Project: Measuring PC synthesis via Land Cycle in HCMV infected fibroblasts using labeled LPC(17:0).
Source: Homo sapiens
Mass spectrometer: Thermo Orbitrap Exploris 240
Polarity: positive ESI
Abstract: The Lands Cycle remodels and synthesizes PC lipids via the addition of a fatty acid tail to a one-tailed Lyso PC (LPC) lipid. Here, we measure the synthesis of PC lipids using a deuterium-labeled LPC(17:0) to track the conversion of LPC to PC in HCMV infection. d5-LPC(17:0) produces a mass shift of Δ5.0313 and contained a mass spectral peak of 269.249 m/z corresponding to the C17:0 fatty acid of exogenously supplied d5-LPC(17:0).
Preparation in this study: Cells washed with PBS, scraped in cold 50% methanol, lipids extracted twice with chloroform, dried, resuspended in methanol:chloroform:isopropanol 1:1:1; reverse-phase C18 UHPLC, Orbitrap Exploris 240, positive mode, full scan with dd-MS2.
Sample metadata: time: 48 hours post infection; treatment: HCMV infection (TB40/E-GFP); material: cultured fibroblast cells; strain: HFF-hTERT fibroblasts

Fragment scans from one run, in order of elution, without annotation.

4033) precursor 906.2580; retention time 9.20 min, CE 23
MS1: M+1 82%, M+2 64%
masses <- c(102.128, 149.045, 167.056, 184.073, 202.089, 221.084, 225.043, 228.967, 239.095, 281.051, 285.010, 295.103, 299.062, 313.114, 341.018, 355.070, 356.071, 359.029, 369.124, 415.035, 429.088, 430.091, 489.056, 503.108, 778.605, 779.610, 837.680, 838.685)
heights <- c(22, 72, 43, 22, 30, 254, 107, 24, 185, 125, 25, 87, 243, 24, 117, 881, 27, 262, 24, 93, 999, 47, 60, 56, 58, 30, 69, 42)

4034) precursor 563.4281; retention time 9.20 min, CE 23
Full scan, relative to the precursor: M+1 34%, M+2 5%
masses <- c(59.900, 563.427)
heights <- c(5, 999)

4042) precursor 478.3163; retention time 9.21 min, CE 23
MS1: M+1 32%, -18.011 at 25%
masses <- c(51.260, 57.752, 65.516, 112.817, 112.822, 138.897, 202.089)
heights <- c(545, 473, 479, 468, 492, 486, 999)

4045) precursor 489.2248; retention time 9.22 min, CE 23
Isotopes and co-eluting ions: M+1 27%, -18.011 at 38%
masses <- c(102.925, 202.089, 228.962, 377.188, 433.251, 489.225)
heights <- c(10, 15, 14, 38, 28, 999)

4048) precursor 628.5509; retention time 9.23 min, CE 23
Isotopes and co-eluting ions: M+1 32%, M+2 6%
masses <- c(90.977, 107.997, 202.066, 228.964, 338.041, 385.435, 387.424, 415.256, 450.177)
heights <- c(535, 632, 999, 575, 612, 563, 623, 750, 649)

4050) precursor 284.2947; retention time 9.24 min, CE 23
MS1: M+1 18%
masses <- c(284.294)
heights <- c(999)

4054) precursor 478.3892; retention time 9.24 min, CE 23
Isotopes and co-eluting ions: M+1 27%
masses <- c(63.959, 221.062, 428.442, 448.477)
heights <- c(930, 999, 867, 826)

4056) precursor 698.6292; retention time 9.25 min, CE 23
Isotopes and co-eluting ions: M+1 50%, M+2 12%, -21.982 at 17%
masses <- c(102.128, 152.856, 228.964, 239.096, 295.104, 407.089, 460.133, 601.519, 698.623)
heights <- c(36, 9, 12, 13, 21, 10, 12, 12, 999)

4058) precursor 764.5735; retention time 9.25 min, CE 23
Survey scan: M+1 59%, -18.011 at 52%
masses <- c(85.101, 88.112, 102.128, 178.878, 184.073, 228.965, 347.913, 387.750, 423.062, 429.159, 467.373, 494.177, 498.118, 551.330, 575.504, 607.391, 663.453)
heights <- c(45, 25, 999, 20, 123, 43, 21, 22, 20, 24, 26, 22, 21, 26, 22, 170, 219)

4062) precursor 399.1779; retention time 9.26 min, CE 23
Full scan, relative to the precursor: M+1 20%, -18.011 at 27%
masses <- c(57.070, 81.070, 116.107, 127.112, 134.118, 380.351, 381.355, 399.177)
heights <- c(6, 6, 11, 6, 18, 7, 8, 999)

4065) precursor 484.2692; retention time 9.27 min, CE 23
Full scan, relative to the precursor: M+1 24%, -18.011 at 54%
masses <- c(66.959, 100.015, 155.885, 228.962, 399.177, 467.357, 484.275)
heights <- c(55, 60, 47, 71, 82, 88, 999)

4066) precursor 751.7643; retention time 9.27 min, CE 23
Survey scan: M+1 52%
masses <- c(88.112, 142.186, 184.073, 235.907, 361.274, 627.525, 670.682)
heights <- c(368, 82, 999, 87, 175, 99, 106)

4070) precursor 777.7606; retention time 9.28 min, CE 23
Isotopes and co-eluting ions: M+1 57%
masses <- c(102.128, 184.073, 185.077, 204.245, 301.286, 388.023, 482.203, 592.539, 759.884, 768.265)
heights <- c(899, 999, 131, 71, 68, 70, 62, 250, 63, 62)

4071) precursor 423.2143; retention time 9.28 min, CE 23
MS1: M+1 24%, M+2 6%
masses <- c(73.082, 95.120, 159.181, 182.835, 228.963, 326.084, 353.835, 423.214)
heights <- c(12, 12, 11, 13, 23, 11, 11, 999)

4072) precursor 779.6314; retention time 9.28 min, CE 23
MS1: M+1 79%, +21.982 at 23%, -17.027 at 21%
masses <- c(102.128, 184.073, 202.089, 779.628)
heights <- c(44, 999, 25, 266)

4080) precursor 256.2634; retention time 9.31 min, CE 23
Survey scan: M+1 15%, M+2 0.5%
masses <- c(256.263)
heights <- c(999)

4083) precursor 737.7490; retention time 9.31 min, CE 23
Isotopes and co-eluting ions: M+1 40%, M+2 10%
masses <- c(116.867, 173.053, 184.074, 202.135, 226.106, 228.962, 310.925, 332.067, 664.931, 693.057)
heights <- c(540, 506, 886, 554, 682, 999, 558, 616, 551, 628)

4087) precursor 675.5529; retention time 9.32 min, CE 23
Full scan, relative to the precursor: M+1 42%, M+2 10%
masses <- c(264.268, 675.552)
heights <- c(9, 999)

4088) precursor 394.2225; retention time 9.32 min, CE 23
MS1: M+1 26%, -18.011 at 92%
masses <- c(50.904, 97.867, 119.981, 154.833, 228.967, 362.050)
heights <- c(999, 843, 915, 777, 878, 958)

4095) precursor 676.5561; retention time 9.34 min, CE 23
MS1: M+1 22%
masses <- c(264.269, 676.555)
heights <- c(22, 999)

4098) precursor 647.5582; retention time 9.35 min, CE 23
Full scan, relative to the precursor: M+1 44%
masses <- c(647.558)
heights <- c(999)

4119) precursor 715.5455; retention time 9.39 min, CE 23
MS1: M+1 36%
masses <- c(202.078, 203.082, 228.968, 329.243, 363.286, 487.446, 565.702, 647.558, 671.001, 715.548)
heights <- c(285, 41, 59, 49, 118, 42, 40, 999, 41, 668)

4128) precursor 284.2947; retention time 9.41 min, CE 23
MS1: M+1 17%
masses <- c(284.294)
heights <- c(999)

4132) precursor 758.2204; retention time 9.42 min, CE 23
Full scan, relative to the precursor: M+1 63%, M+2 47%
masses <- c(149.045, 167.055, 179.956, 184.073, 202.089, 221.084, 225.043, 239.095, 281.051, 295.103, 299.062, 341.018, 355.070, 359.028, 359.051, 415.036, 429.089, 443.389, 503.108, 684.349, 745.027)
heights <- c(131, 51, 49, 768, 94, 218, 113, 160, 415, 102, 999, 161, 394, 424, 48, 505, 670, 45, 580, 47, 43)

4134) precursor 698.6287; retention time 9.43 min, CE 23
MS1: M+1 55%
masses <- c(102.128, 221.278, 239.095, 295.102, 305.234, 481.422, 509.456, 680.681, 698.638)
heights <- c(199, 59, 82, 86, 75, 69, 110, 284, 999)

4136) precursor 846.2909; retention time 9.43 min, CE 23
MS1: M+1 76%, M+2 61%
masses <- c(107.848, 149.045, 167.056, 184.073, 185.077, 190.905, 202.089, 221.084, 225.043, 228.969, 239.095, 281.052, 295.103, 299.061, 313.113, 315.232, 355.070, 369.122, 661.611, 704.663, 786.590)
heights <- c(48, 169, 83, 921, 71, 56, 95, 916, 351, 79, 744, 142, 999, 373, 126, 53, 103, 700, 84, 122, 75)

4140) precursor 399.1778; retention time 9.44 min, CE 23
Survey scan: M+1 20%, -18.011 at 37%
masses <- c(116.107, 127.112, 134.118, 228.964, 380.351, 381.356, 399.177)
heights <- c(15, 7, 16, 5, 12, 5, 999)

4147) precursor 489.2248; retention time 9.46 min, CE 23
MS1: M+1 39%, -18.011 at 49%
masses <- c(80.091, 96.869, 104.081, 146.067, 170.003, 202.089, 228.963, 377.188, 418.996, 433.251, 489.225)
heights <- c(10, 11, 11, 8, 10, 17, 23, 19, 10, 23, 999)

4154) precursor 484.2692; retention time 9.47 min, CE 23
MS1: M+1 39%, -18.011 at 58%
masses <- c(94.101, 99.977, 110.053, 176.977, 202.089, 209.941, 228.964, 248.038, 332.815, 361.080, 374.001, 390.107, 399.179, 449.003, 467.358, 484.275)
heights <- c(52, 53, 59, 62, 105, 56, 110, 57, 55, 54, 58, 62, 125, 61, 102, 999)

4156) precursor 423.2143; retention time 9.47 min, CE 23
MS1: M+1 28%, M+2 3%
masses <- c(57.079, 76.078, 76.913, 86.995, 89.060, 149.156, 192.027, 205.874, 293.117, 323.263, 423.214)
heights <- c(12, 10, 12, 11, 14, 12, 10, 10, 11, 12, 999)

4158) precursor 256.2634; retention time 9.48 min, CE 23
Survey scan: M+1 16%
masses <- c(256.263)
heights <- c(999)

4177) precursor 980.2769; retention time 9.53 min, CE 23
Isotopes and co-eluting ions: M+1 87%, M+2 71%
masses <- c(149.045, 167.056, 188.014, 202.089, 221.085, 222.085, 225.043, 228.968, 239.095, 240.095, 281.050, 282.051, 295.103, 299.062, 300.061, 341.019, 342.020, 355.070, 356.070, 359.028, 360.029, 400.985, 415.037, 416.038, 429.089, 430.089, 503.107, 504.107)
heights <- c(264, 210, 65, 106, 513, 91, 200, 98, 403, 67, 353, 138, 151, 877, 380, 204, 86, 999, 499, 448, 147, 66, 257, 253, 743, 650, 288, 296)

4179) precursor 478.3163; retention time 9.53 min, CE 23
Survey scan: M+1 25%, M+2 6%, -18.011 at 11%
masses <- c(152.937, 213.016, 228.967, 377.346, 387.735)
heights <- c(494, 505, 999, 459, 503)

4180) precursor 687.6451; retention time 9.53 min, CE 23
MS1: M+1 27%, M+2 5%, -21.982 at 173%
masses <- c(233.038, 239.096, 300.059, 343.016, 355.068, 356.070, 357.069, 358.068, 429.087, 430.090, 431.085, 432.087, 433.086, 599.523, 667.259, 687.644)
heights <- c(15, 18, 20, 24, 17, 23, 38, 25, 28, 56, 94, 81, 26, 16, 18, 999)

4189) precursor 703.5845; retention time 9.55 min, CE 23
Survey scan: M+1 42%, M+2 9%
masses <- c(184.073, 228.965, 703.583)
heights <- c(15, 5, 999)

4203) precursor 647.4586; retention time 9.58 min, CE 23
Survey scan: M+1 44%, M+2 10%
masses <- c(441.291, 647.459)
heights <- c(11, 999)

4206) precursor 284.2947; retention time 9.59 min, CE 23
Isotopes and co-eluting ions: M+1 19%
masses <- c(284.294)
heights <- c(999)

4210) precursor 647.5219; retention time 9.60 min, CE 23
masses <- c(441.291, 647.520)
heights <- c(126, 999)

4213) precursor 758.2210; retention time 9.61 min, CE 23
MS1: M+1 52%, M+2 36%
masses <- c(149.045, 157.954, 167.055, 179.914, 184.073, 221.084, 225.043, 239.095, 281.051, 295.103, 299.062, 334.300, 341.018, 344.976, 355.070, 359.028, 369.121, 415.036, 429.088, 503.107, 758.223)
heights <- c(131, 40, 56, 40, 485, 200, 65, 155, 390, 49, 999, 39, 110, 56, 408, 420, 57, 380, 597, 576, 72)

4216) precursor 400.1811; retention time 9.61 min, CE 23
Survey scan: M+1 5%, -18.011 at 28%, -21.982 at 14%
masses <- c(73.019, 148.101, 158.810, 202.078, 226.843, 355.120, 400.181)
heights <- c(13, 14, 13, 89, 14, 15, 999)

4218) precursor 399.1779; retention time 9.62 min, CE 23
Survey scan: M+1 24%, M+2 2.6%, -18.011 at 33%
masses <- c(57.070, 81.070, 116.107, 134.118, 202.077, 228.962, 380.353, 381.356, 399.178)
heights <- c(9, 9, 13, 18, 23, 6, 11, 10, 999)

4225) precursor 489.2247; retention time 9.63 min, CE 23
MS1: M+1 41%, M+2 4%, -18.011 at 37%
masses <- c(202.077, 309.007, 377.187, 400.986, 489.225)
heights <- c(69, 10, 22, 10, 999)

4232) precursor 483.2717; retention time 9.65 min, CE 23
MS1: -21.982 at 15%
masses <- c(108.011, 133.086, 202.078, 228.965, 327.202, 399.178, 450.194, 466.224, 467.357)
heights <- c(151, 339, 999, 326, 266, 209, 200, 190, 194)

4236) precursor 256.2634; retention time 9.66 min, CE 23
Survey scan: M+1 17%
masses <- c(256.263)
heights <- c(999)

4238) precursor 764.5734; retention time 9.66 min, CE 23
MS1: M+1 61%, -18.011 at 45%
masses <- c(85.101, 96.880, 102.128, 138.076, 145.107, 153.048, 184.074, 243.259, 478.059, 491.372, 500.400, 607.391, 663.453)
heights <- c(49, 27, 999, 25, 24, 23, 96, 23, 26, 49, 24, 145, 243)

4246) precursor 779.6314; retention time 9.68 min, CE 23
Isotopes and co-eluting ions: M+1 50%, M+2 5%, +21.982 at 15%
masses <- c(91.885, 184.073, 421.131, 521.424, 601.440, 779.630)
heights <- c(25, 999, 22, 23, 20, 251)

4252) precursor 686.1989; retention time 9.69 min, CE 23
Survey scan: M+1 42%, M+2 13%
masses <- c(94.987, 202.090, 204.828, 221.084, 239.095, 303.240, 341.017, 341.284, 342.019, 355.070, 356.071, 357.067, 359.028, 360.028, 361.028, 429.088, 430.090, 431.087, 463.191, 557.727, 643.589, 686.201)
heights <- c(61, 129, 65, 230, 158, 67, 91, 65, 78, 273, 207, 410, 198, 114, 223, 424, 357, 999, 73, 68, 125, 90)

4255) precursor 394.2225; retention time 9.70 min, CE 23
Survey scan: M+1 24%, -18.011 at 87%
masses <- c(84.956, 90.074, 94.935, 161.946, 202.089)
heights <- c(480, 444, 609, 460, 999)

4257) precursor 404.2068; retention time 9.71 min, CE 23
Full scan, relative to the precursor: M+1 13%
masses <- c(99.130, 121.983, 228.967, 278.328, 404.205)
heights <- c(769, 783, 960, 839, 999)

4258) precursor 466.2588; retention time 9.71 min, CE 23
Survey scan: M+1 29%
masses <- c(71.085, 117.077, 381.169)
heights <- c(624, 774, 999)

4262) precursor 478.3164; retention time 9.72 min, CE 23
masses <- c(169.070, 189.063, 202.089, 228.958, 228.969, 234.732, 250.204)
heights <- c(456, 532, 999, 627, 850, 506, 455)
